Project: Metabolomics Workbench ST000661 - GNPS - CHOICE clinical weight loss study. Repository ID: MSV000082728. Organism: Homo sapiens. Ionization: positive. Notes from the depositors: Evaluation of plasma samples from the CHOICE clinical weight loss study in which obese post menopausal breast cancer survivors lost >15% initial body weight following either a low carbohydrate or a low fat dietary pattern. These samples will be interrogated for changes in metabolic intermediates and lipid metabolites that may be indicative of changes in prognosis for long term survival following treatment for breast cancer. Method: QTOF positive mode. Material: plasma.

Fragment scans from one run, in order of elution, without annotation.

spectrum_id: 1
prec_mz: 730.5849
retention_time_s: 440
peak_mz: [85.1018, 184.0742, 294.3214, 295.3161, 307.3087, 308.2995, 337.2729, 338.2805, 339.2855, 391.2803, 392.2850, 393.2975, 394.2968, 461.3011, 468.3361, 587.6923, 589.5540, 712.5410, 712.5624]
rel_int: [1, 3, 4, 1, 1, 2, 16, 34, 16, 2, 7, 11, 11, 2, 3, 2, 100, 2, 2]

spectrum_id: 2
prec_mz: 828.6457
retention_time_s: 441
peak_mz: [184.0744, 185.0783, 385.2745, 387.2903, 444.3256, 508.2915, 629.6037, 645.6035, 648.6069, 687.5622, 687.5822, 768.5204, 769.4856, 769.5610, 770.6041, 798.5716, 810.5771, 826.0471, 828.6418]
rel_int: [16, 2, 12, 2, 6, 2, 1, 1, 1, 2, 2, 1, 3, 1, 5, 1, 1, 1, 100]

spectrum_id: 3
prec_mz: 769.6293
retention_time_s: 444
peak_mz: [124.9939, 184.0728, 185.0779, 262.2525, 264.2683, 606.5494, 610.5917, 628.5297, 628.5541, 628.6013, 629.7869, 708.5687, 710.5121, 726.5170, 751.6079, 767.2330]
rel_int: [1, 14, 3, 6, 4, 3, 28, 15, 2, 100, 2, 4, 3, 3, 16, 3]

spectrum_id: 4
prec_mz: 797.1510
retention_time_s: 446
peak_mz: [125.0027, 146.9828, 184.0733, 603.0253, 603.0460, 612.5691, 613.5708, 668.9775, 737.5637, 783.5605, 794.0994, 795.6252]
rel_int: [5, 9, 73, 11, 19, 16, 65, 4, 100, 17, 5, 15]

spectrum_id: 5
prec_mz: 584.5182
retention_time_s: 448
peak_mz: [285.2441, 311.2578, 313.2751, 339.2881, 339.3107, 549.4889, 567.5059]
rel_int: [26, 26, 38, 25, 3, 100, 2]

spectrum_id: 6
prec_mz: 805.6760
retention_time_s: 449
peak_mz: [184.0728, 185.0752, 359.2586, 360.2643, 446.3373, 447.3429, 622.4830, 622.6110, 664.5703, 746.5994, 747.6012, 776.1074, 787.5780, 803.1599, 805.6683]
rel_int: [16, 1, 2, 1, 1, 1, 1, 2, 2, 3, 1, 1, 1, 1, 100]

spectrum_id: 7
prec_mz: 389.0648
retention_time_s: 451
peak_mz: [116.9685, 134.9792, 152.9886, 195.0363, 329.0056, 371.0551, 389.0649]
rel_int: [32, 4, 3, 100, 1, 17, 5]

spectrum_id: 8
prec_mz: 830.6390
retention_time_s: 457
peak_mz: [184.0741, 185.0768, 359.2612, 472.3437, 638.5817, 647.4883, 650.6254, 667.6320, 668.6475, 689.5992, 762.5693, 771.5007, 772.6244, 812.6364, 812.6738, 821.6564]
rel_int: [100, 9, 19, 4, 14, 7, 13, 6, 6, 5, 8, 8, 61, 5, 3, 12]

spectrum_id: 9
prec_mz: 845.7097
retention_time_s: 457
peak_mz: [184.0735, 769.6586, 785.4077, 786.5347, 786.5677, 787.5851, 787.6077, 787.6680, 827.6885, 845.7087]
rel_int: [35, 1, 1, 3, 2, 2, 1, 100, 2, 58]

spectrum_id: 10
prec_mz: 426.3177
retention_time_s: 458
peak_mz: [86.0985, 118.9219, 118.9261, 124.9996, 162.9480, 180.9553, 184.0740, 222.0204, 264.2687, 294.1943, 307.2020, 337.1944, 374.3760, 404.3170, 408.3140, 417.3143, 417.3458, 426.3198]
rel_int: [1, 1, 1, 1, 23, 3, 4, 6, 21, 1, 2, 2, 4, 1, 2, 23, 1, 100]

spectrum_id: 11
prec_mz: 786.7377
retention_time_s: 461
peak_mz: [184.0733, 185.0779, 645.5822, 784.1456]
rel_int: [100, 4, 6, 2]

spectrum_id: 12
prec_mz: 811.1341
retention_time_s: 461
peak_mz: [86.0999, 184.0724, 185.0745, 186.0786, 627.5903, 751.5814, 811.1437]
rel_int: [5, 58, 7, 27, 100, 66, 9]

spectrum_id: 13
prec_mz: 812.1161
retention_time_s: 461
peak_mz: [184.0734, 626.5834, 628.5942, 752.5709, 787.6606, 788.7087, 809.6339, 809.6619]
rel_int: [100, 24, 24, 59, 30, 7, 14, 14]

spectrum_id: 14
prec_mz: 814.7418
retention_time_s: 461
peak_mz: [86.0987, 125.0006, 184.0740, 185.0764, 796.6746, 812.1009]
rel_int: [2, 5, 100, 30, 11, 10]

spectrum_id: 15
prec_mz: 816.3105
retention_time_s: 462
peak_mz: [86.0981, 87.1016, 125.0015, 126.0043, 166.0629, 184.0743, 185.0779, 185.1590, 185.8064, 186.0780, 186.0949, 264.2682, 796.6536, 797.6823, 813.0934, 813.1276, 813.1590, 814.6850]
rel_int: [2, 1, 7, 3, 2, 100, 31, 1, 1, 6, 1, 2, 6, 4, 1, 2, 1, 47]

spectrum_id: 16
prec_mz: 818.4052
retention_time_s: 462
peak_mz: [184.0734, 186.0757]
rel_int: [100, 20]

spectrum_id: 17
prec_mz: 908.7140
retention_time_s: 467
peak_mz: [184.0740, 850.6671, 908.7190]
rel_int: [10, 100, 15]

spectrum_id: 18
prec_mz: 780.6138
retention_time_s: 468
peak_mz: [184.0726, 203.1794, 269.2280, 322.3486, 330.2775, 335.3347, 340.3579, 361.2739, 419.0019, 420.3237, 484.2801, 494.3578, 639.5692, 762.5747, 778.1121]
rel_int: [3, 5, 2, 4, 2, 4, 2, 100, 2, 69, 8, 2, 33, 6, 3]

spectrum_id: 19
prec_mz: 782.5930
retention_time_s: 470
peak_mz: [184.0733, 337.2738, 361.2735, 362.2751, 363.2798, 420.3281, 421.3243, 422.3284, 446.3386, 599.4982, 641.5853, 723.4861]
rel_int: [100, 52, 6, 10, 8, 5, 9, 6, 30, 8, 81, 6]

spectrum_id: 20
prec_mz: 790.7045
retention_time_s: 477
peak_mz: [124.9981, 184.0740, 185.0767, 186.0782, 195.0368, 196.0396, 605.5538, 788.2095, 788.2567]
rel_int: [2, 100, 14, 3, 13, 3, 8, 2, 2]

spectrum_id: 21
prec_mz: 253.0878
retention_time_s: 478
peak_mz: [59.0635, 59.0880, 88.9373, 88.9452, 114.9533, 116.9687, 127.0860, 134.9790, 152.9871, 195.0356, 223.1218, 253.0887]
rel_int: [52, 2, 3, 1, 3, 84, 2, 9, 1, 100, 2, 10]

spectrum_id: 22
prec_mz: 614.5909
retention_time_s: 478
peak_mz: [313.2734, 314.2776, 315.2804, 339.2901, 340.2929, 341.2957, 577.5203, 578.5212, 579.5256, 597.5375]
rel_int: [17, 27, 19, 14, 28, 21, 3, 3, 100, 7]

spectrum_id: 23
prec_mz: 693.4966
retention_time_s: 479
peak_mz: [295.1942, 313.2012, 321.2104, 339.2906, 369.2245, 377.2349, 617.5069, 631.4745, 633.4763, 693.4969]
rel_int: [7, 2, 40, 2, 2, 9, 13, 2, 61, 100]

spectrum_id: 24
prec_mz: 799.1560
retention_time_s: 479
peak_mz: [184.0711, 217.0173, 411.0474, 587.0416, 605.0604, 605.0830, 781.0781]
rel_int: [11, 32, 100, 20, 6, 41, 14]

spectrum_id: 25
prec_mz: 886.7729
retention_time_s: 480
peak_mz: [86.0989, 184.0729, 198.0863, 669.6186, 703.6099, 815.6878, 815.7382, 824.6541, 826.5692, 827.5872, 827.6411, 828.6876, 846.6243, 852.6782, 852.7097, 883.8748, 886.7703]
rel_int: [8, 5, 3, 3, 9, 1, 1, 2, 2, 17, 3, 4, 1, 3, 4, 1, 100]

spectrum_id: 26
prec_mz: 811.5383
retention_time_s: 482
peak_mz: [184.0736, 185.0779, 217.0190, 262.2520, 263.2520, 264.2708, 606.6144, 613.6096, 615.5706, 615.6286, 616.5920, 617.1766, 617.5126, 617.5690, 617.6025, 626.5193, 627.5754, 628.5922, 630.6161, 631.6215, 631.6629, 670.6060, 752.5886, 752.6316, 793.6693, 809.0720, 809.4003, 811.5401]
rel_int: [56, 5, 38, 9, 5, 2, 2, 6, 6, 2, 4, 2, 100, 5, 3, 2, 2, 9, 8, 17, 2, 4, 21, 2, 37, 3, 2, 46]

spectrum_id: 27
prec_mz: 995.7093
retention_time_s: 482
peak_mz: [184.0741, 801.6815, 825.6724, 935.6226, 995.7133]
rel_int: [18, 100, 2, 1, 35]

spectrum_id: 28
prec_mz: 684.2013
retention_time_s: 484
peak_mz: [73.0505, 147.0673, 207.0330, 221.0850, 266.9986, 281.0533, 281.0771, 295.1023, 324.9894, 341.0192, 355.0711, 359.0304, 400.9821, 429.0896, 445.1172, 475.0079, 489.0508, 682.0378, 684.2040]
rel_int: [1, 2, 2, 4, 2, 4, 1, 1, 1, 18, 12, 1, 1, 30, 1, 1, 1, 1, 100]

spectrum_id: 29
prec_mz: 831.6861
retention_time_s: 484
peak_mz: [184.0735, 185.0774, 186.0751, 648.4947, 668.5886, 669.6594, 771.5470, 772.4925, 773.6215, 824.6660, 825.6775, 831.6977]
rel_int: [20, 2, 1, 2, 1, 2, 2, 1, 1, 1, 1, 100]

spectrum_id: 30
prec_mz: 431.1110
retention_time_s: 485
peak_mz: [116.9682, 134.9776, 152.9884, 177.0275, 195.0362, 237.0829, 431.1112]
rel_int: [20, 3, 1, 1, 74, 100, 5]

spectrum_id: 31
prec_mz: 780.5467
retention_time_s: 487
peak_mz: [146.9839, 184.0728, 250.2528, 252.2718, 264.2692, 282.2827, 361.2679, 588.6103, 597.4864, 600.6113, 602.6218, 618.6173, 721.4803, 737.5358, 778.1706, 778.2098, 780.5515]
rel_int: [1, 8, 2, 2, 25, 2, 1, 2, 6, 10, 4, 5, 8, 1, 1, 1, 100]

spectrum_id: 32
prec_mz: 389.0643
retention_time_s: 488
peak_mz: [114.9524, 116.9690, 134.9786, 152.9889, 195.0362, 329.0064, 371.0549, 389.0642]
rel_int: [1, 36, 5, 2, 100, 1, 17, 6]

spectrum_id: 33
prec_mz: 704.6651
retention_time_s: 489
peak_mz: [59.0664, 184.0745, 185.0995, 704.6637]
rel_int: [18, 43, 2, 100]

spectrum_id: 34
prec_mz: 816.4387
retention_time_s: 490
peak_mz: [86.0990, 125.0013, 166.0650, 184.0738, 185.0765, 797.6799, 797.7032, 798.6956, 813.0990, 814.1066, 814.1338, 814.3587]
rel_int: [2, 5, 2, 100, 13, 5, 2, 8, 2, 2, 5, 2]

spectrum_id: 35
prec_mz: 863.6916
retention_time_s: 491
peak_mz: [184.0752, 680.6280, 802.0804, 804.6216, 837.7062, 853.6571, 863.6917]
rel_int: [1, 10, 1, 20, 1, 1, 100]

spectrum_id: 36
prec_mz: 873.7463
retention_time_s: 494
peak_mz: [184.0737, 690.5984, 797.6805, 814.5714, 815.6961, 815.7958, 873.7338]
rel_int: [24, 1, 1, 5, 100, 2, 18]

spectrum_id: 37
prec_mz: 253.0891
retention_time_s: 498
peak_mz: [59.0643, 88.9382, 114.9543, 116.9688, 134.9789, 152.9900, 195.0362, 253.0890]
rel_int: [45, 3, 3, 80, 5, 3, 100, 10]

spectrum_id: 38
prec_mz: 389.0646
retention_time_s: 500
peak_mz: [116.9689, 134.9788, 152.9896, 195.0363, 329.0092, 371.0544, 389.0655]
rel_int: [33, 5, 2, 100, 2, 18, 5]

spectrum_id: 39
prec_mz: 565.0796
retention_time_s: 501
peak_mz: [116.9678, 195.0358, 268.9492, 295.0013, 310.9978, 329.0066, 353.0437, 371.0542, 565.0814]
rel_int: [3, 25, 3, 1, 6, 13, 3, 100, 8]

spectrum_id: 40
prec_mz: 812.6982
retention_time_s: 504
peak_mz: [184.0730, 252.2674, 264.2682, 282.2781, 602.6161, 614.6236, 616.6416, 627.5405, 630.6401, 632.6306, 650.6406, 671.6274, 794.6840, 812.6904]
rel_int: [6, 2, 25, 2, 2, 11, 2, 2, 1, 47, 7, 7, 100, 61]

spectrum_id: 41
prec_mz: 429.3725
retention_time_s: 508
peak_mz: [57.0756, 71.0872, 83.0853, 116.9658, 116.9834, 163.1133, 165.0913, 177.0918, 191.1071, 193.0141, 193.0298, 195.0365, 201.1358, 205.1245, 219.1374, 233.1521, 235.0651, 235.1163, 235.1661, 247.1708, 286.2977, 289.2169, 303.2289, 371.0518, 371.0714, 401.3402, 411.3577, 429.3702]
rel_int: [1, 2, 2, 3, 1, 8, 30, 3, 1, 1, 4, 7, 1, 5, 1, 3, 15, 5, 3, 2, 3, 1, 1, 5, 3, 1, 3, 100]

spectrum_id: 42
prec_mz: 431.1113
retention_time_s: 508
peak_mz: [114.9523, 116.9684, 134.9806, 152.9896, 195.0360, 217.0164, 237.0828, 431.1142]
rel_int: [1, 19, 4, 1, 54, 2, 100, 7]

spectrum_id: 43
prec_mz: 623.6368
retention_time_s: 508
peak_mz: [236.2375, 237.2415, 250.2541, 251.2544, 252.2671, 253.2704, 254.2484, 264.2689, 265.2728, 268.2664, 282.2786, 283.2823, 575.5961, 587.5930, 604.5862, 605.5563, 605.6043]
rel_int: [9, 6, 2, 2, 2, 1, 1, 19, 13, 1, 4, 2, 3, 10, 2, 3, 100]

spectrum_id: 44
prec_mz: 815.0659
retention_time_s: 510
peak_mz: [184.0740, 266.2945, 324.8975, 324.9114, 340.9024, 411.0545, 427.0127, 445.0205, 518.9608, 601.1487, 603.0292, 620.0333, 621.0395, 634.6506, 634.6788, 652.6606, 797.0579, 812.5510, 815.0684]
rel_int: [8, 1, 1, 1, 1, 1, 54, 3, 1, 1, 100, 1, 88, 3, 4, 8, 70, 1, 50]

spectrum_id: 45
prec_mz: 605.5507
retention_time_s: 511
peak_mz: [95.0913, 107.0860, 123.1166, 163.1459, 215.1453, 224.2334, 225.2401, 236.2362, 237.2407, 251.2515, 254.2488, 254.2632, 255.2489, 264.2737, 265.2733, 279.1118, 282.2827, 283.1436, 369.3909, 411.0435, 575.5933, 587.5607, 587.5858, 587.6109, 605.5475]
rel_int: [1, 1, 1, 1, 1, 2, 1, 23, 14, 5, 2, 1, 3, 7, 7, 1, 1, 1, 2, 7, 3, 1, 6, 1, 100]

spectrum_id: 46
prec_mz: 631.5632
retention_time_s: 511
peak_mz: [135.1179, 236.2346, 250.2523, 252.2695, 253.2722, 262.2523, 263.2541, 264.2687, 265.2714, 280.2600, 281.2787, 282.2820, 283.2758, 283.2955, 378.3671, 601.6088, 613.6088, 631.5640]
rel_int: [3, 3, 14, 17, 8, 25, 10, 100, 66, 5, 3, 14, 9, 7, 3, 7, 55, 72]

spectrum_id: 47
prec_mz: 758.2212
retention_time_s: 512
peak_mz: [147.0655, 207.0332, 221.0833, 266.9994, 281.0511, 295.1031, 299.0627, 326.9669, 341.0171, 355.0702, 359.0296, 400.9834, 415.0353, 429.0872, 475.0081, 503.1052, 741.1937, 755.8298, 758.2188]
rel_int: [2, 2, 4, 1, 18, 1, 1, 2, 10, 6, 1, 1, 7, 11, 1, 17, 1, 1, 100]

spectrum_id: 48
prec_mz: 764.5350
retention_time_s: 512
peak_mz: [59.0657, 184.0742, 253.2531, 281.0525, 282.2783, 283.0416, 326.9866, 327.2906, 340.2823, 341.0154, 355.0727, 369.3435, 385.2705, 385.2952, 415.0433, 418.0417, 419.0330, 432.0896, 433.0871, 445.3257, 579.5321, 623.4970, 704.5494, 746.5093, 764.5423]
rel_int: [5, 4, 1, 9, 35, 3, 2, 2, 1, 6, 4, 1, 16, 2, 2, 2, 2, 2, 1, 1, 100, 1, 2, 3, 88]

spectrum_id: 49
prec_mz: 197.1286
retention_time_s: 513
peak_mz: [88.9374, 94.9345, 113.0471, 116.9695, 117.9705, 118.9797, 127.0525, 136.9842, 155.0897, 197.1270]
rel_int: [15, 3, 28, 100, 29, 6, 9, 14, 23, 17]

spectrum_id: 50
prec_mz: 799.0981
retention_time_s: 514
peak_mz: [217.0180, 393.0382, 409.7626, 411.0459, 587.0515, 605.0739, 781.0787, 799.1068]
rel_int: [51, 3, 1, 100, 17, 30, 9, 15]

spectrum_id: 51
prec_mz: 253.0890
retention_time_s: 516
peak_mz: [59.0645, 88.9393, 114.9533, 116.9688, 134.9790, 152.9898, 195.0365, 253.0883]
rel_int: [44, 2, 3, 74, 6, 3, 100, 9]
